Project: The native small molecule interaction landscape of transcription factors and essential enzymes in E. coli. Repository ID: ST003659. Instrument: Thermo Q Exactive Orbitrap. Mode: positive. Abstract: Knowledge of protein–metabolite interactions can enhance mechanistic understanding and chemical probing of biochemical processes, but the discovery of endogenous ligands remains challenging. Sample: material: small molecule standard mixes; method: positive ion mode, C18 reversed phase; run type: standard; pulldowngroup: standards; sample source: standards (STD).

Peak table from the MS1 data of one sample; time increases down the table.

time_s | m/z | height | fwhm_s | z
38 | 200.003 | 4.2e5 | 4 | -
38 | 194.006 | 4.1e5 | 4 | -
39 | 260.987 | 4.0e6 | 5 | 1
39 | 303.016 | 2.0e6 | 4 | -
39 | 305.014 | 9.1e5 | 4 | -
39 | 200.983 | 7.8e5 | 6 | -
41 | 318.864 | 3.8e5 | 55 | -
41 | 170.990 | 3.6e5 | 58 | -
42 | 350.881 | 1.1e6 | 57 | 1
45 | 248.901 | 1.3e6 | 170 | -
45 | 366.998 | 1.1e6 | 6 | 1
45 | 309.041 | 8.1e5 | 6 | -
45 | 250.956 | 6.8e5 | 55 | -
45 | 208.955 | 6.1e5 | 58 | -
45 | 310.936 | 4.3e5 | 51 | -
46 | 379.834 | 5.3e5 | 67 | -
47 | 235.980 | 4.8e5 | 6 | -
47 | 253.003 | 4.4e5 | 4 | -
48 | 208.981 | 9.9e5 | 7 | -
49 | 334.837 | 1.4e6 | 115 | -
50 | 204.980 | 2.7e6 | 7 | 1
50 | 189.007 | 1.0e6 | 6 | -
50 | 158.974 | 9.0e5 | 8 | -
50 | 175.018 | 7.5e5 | 7 | -
50 | 179.050 | 7.5e5 | 7 | -
50 | 193.029 | 5.5e5 | 7 | -
50 | 322.915 | 4.7e5 | 8 | -
50 | 207.018 | 4.3e5 | 7 | -
50 | 176.985 | 3.9e5 | 9 | -
50 | 267.021 | 3.8e5 | 5 | -
50 | 292.954 | 3.8e5 | 7 | -
50 | 236.988 | 3.7e5 | 5 | -
54 | 284.894 | 1.1e6 | 121 | -
55 | 191.972 | 5.1e5 | 171 | -
56 | 237.092 | 8.7e5 | 5 | -
56 | 247.076 | 8.4e5 | 5 | -
56 | 249.042 | 8.4e5 | 5 | -
56 | 362.946 | 5.7e5 | 5 | -
56 | 265.069 | 5.3e5 | 5 | -
56 | 219.081 | 5.2e5 | 5 | -
